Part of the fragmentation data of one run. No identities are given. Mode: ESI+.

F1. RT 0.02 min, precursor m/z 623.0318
MZ = 269.924 | y = 4.2
MZ = 289.932 | y = 7.8
MZ = 329.949 | y = 4.2
MZ = 331.944 | y = 11.2
MZ = 351.950 | y = 9.8
MZ = 353.949 | y = 4.1
MZ = 393.963 | y = 22.9
MZ = 413.971 | y = 13.4
MZ = 415.966 | y = 14.4
MZ = 455.983 | y = 19.2
MZ = 457.979 | y = 5.9
MZ = 475.990 | y = 21.5
MZ = 477.986 | y = 39.2
MZ = 540.004 | y = 100.0
MZ = 541.006 | y = 9.3
MZ = 558.015 | y = 34.2
MZ = 623.032 | y = 94.6

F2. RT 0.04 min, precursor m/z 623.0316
MZ = 289.932 | y = 6.2
MZ = 290.915 | y = 5.2
MZ = 331.944 | y = 11.3
MZ = 333.940 | y = 4.4
MZ = 351.951 | y = 8.4
MZ = 353.949 | y = 4.4
MZ = 373.956 | y = 4.5
MZ = 393.964 | y = 23.1
MZ = 413.971 | y = 15.1
MZ = 415.967 | y = 14.2
MZ = 455.983 | y = 20.7
MZ = 457.979 | y = 6.7
MZ = 475.989 | y = 23.7
MZ = 477.985 | y = 39.5
MZ = 540.004 | y = 100.0
MZ = 541.007 | y = 9.6
MZ = 558.016 | y = 33.5
MZ = 623.031 | y = 93.1

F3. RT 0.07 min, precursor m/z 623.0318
MZ = 269.924 | y = 5.1
MZ = 289.931 | y = 7.5
MZ = 290.916 | y = 4.1
MZ = 331.944 | y = 13.1
MZ = 351.952 | y = 7.7
MZ = 353.946 | y = 5.1
MZ = 393.964 | y = 22.9
MZ = 395.959 | y = 4.7
MZ = 413.971 | y = 13.8
MZ = 415.967 | y = 13.3
MZ = 455.983 | y = 19.1
MZ = 457.977 | y = 5.7
MZ = 475.990 | y = 20.1
MZ = 477.985 | y = 37.8
MZ = 540.004 | y = 100.0
MZ = 541.007 | y = 9.1
MZ = 558.014 | y = 31.9
MZ = 623.031 | y = 94.6

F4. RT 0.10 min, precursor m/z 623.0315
MZ = 289.931 | y = 5.9
MZ = 329.947 | y = 4.5
MZ = 331.944 | y = 12.0
MZ = 351.951 | y = 8.5
MZ = 393.964 | y = 21.3
MZ = 395.960 | y = 4.1
MZ = 413.970 | y = 13.5
MZ = 415.965 | y = 12.2
MZ = 455.983 | y = 17.7
MZ = 457.979 | y = 6.1
MZ = 475.990 | y = 20.2
MZ = 477.986 | y = 38.9
MZ = 540.004 | y = 100.0
MZ = 541.005 | y = 10.0
MZ = 558.015 | y = 29.5
MZ = 623.032 | y = 97.9

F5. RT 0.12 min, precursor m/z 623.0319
MZ = 269.925 | y = 4.2
MZ = 287.934 | y = 4.2
MZ = 289.932 | y = 6.0
MZ = 331.944 | y = 11.8
MZ = 333.940 | y = 4.0
MZ = 351.951 | y = 9.0
MZ = 353.946 | y = 4.1
MZ = 393.964 | y = 24.6
MZ = 413.971 | y = 13.7
MZ = 415.966 | y = 14.2
MZ = 455.983 | y = 18.5
MZ = 457.979 | y = 5.8
MZ = 475.990 | y = 22.7
MZ = 477.986 | y = 39.0
MZ = 540.004 | y = 100.0
MZ = 541.007 | y = 8.7
MZ = 558.016 | y = 31.3
MZ = 623.032 | y = 88.4

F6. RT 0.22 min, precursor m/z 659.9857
MZ = 175.099 | y = 8.5
MZ = 191.057 | y = 100.0
MZ = 192.058 | y = 7.1
MZ = 207.033 | y = 22.3
MZ = 219.065 | y = 41.9
MZ = 235.040 | y = 13.3
MZ = 327.037 | y = 9.1
MZ = 333.000 | y = 8.0
MZ = 337.163 | y = 5.2
MZ = 359.154 | y = 8.9
MZ = 365.174 | y = 6.4
MZ = 375.129 | y = 4.1
MZ = 387.160 | y = 8.0
MZ = 427.146 | y = 4.6
MZ = 455.155 | y = 8.8
MZ = 501.093 | y = 4.2
MZ = 521.222 | y = 3.8
MZ = 527.250 | y = 7.7

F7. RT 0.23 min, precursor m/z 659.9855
MZ = 112.867 | y = 10.7
MZ = 122.897 | y = 11.9
MZ = 191.057 | y = 100.0
MZ = 200.022 | y = 9.2
MZ = 207.032 | y = 58.3
MZ = 219.065 | y = 81.4
MZ = 223.009 | y = 11.8
MZ = 232.881 | y = 11.0
MZ = 235.041 | y = 51.4
MZ = 240.951 | y = 8.7
MZ = 242.907 | y = 9.9
MZ = 248.855 | y = 8.1
MZ = 251.016 | y = 9.1
MZ = 256.925 | y = 11.1
MZ = 270.864 | y = 7.9
MZ = 322.872 | y = 8.0
MZ = 359.156 | y = 11.7
MZ = 387.164 | y = 8.2

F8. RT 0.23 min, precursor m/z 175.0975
MZ = 70.029 | y = 100.0
MZ = 71.014 | y = 2.7
MZ = 71.032 | y = 4.1
MZ = 82.963 | y = 2.4
MZ = 100.977 | y = 4.8
MZ = 112.054 | y = 2.1
MZ = 116.042 | y = 12.3
MZ = 118.058 | y = 6.1
MZ = 118.991 | y = 6.9
MZ = 120.988 | y = 2.1
MZ = 130.072 | y = 16.7
MZ = 133.010 | y = 2.3
MZ = 158.068 | y = 2.5
MZ = 175.097 | y = 5.3

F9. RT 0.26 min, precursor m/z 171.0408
MZ = 70.029 | y = 22.1
MZ = 82.034 | y = 4.8
MZ = 84.049 | y = 9.9
MZ = 96.051 | y = 6.3
MZ = 106.035 | y = 5.6
MZ = 109.025 | y = 4.8
MZ = 110.042 | y = 25.8
MZ = 134.035 | y = 66.0
MZ = 135.036 | y = 15.7
MZ = 152.049 | y = 12.0
MZ = 171.041 | y = 100.0

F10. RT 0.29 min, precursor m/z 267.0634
MZ = 84.047 | y = 7.3
MZ = 110.042 | y = 63.5
MZ = 122.043 | y = 9.9
MZ = 130.976 | y = 7.7
MZ = 136.036 | y = 100.0
MZ = 137.021 | y = 5.3
MZ = 137.040 | y = 8.5
MZ = 148.987 | y = 5.3
MZ = 156.054 | y = 5.3
MZ = 165.046 | y = 7.8
MZ = 165.083 | y = 6.7
MZ = 173.047 | y = 6.9
MZ = 176.035 | y = 20.6
MZ = 193.077 | y = 20.4
MZ = 203.060 | y = 24.2
MZ = 211.127 | y = 4.8
MZ = 249.120 | y = 9.8
MZ = 267.063 | y = 21.3

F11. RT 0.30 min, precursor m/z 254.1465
MZ = 70.030 | y = 4.7
MZ = 98.029 | y = 14.4
MZ = 110.042 | y = 2.3
MZ = 122.069 | y = 4.3
MZ = 125.044 | y = 25.9
MZ = 154.051 | y = 2.8
MZ = 166.112 | y = 4.1
MZ = 167.096 | y = 46.4
MZ = 168.099 | y = 3.1
MZ = 194.109 | y = 13.3
MZ = 195.093 | y = 100.0
MZ = 196.096 | y = 7.3
MZ = 254.146 | y = 8.9

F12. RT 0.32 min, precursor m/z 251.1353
MZ = 70.029 | y = 4.0
MZ = 83.027 | y = 2.6
MZ = 93.013 | y = 2.3
MZ = 95.029 | y = 2.4
MZ = 98.029 | y = 12.9
MZ = 110.042 | y = 36.6
MZ = 122.069 | y = 4.1
MZ = 125.044 | y = 22.6
MZ = 154.050 | y = 2.5
MZ = 166.039 | y = 3.3
MZ = 166.111 | y = 5.0
MZ = 167.096 | y = 43.5
MZ = 178.113 | y = 12.0
MZ = 194.109 | y = 14.8
MZ = 195.093 | y = 100.0
MZ = 196.096 | y = 4.4
MZ = 223.138 | y = 2.5
MZ = 251.135 | y = 6.4

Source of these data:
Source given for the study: Skin microbe isolates
Mass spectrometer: impact HD
Setting: human skin isolate
Extract: SPE HLB, 100% MeOH elution
Material: culture extract of skin isolate
Medium: TSB
Project: Human Skin Microbiome Isolates
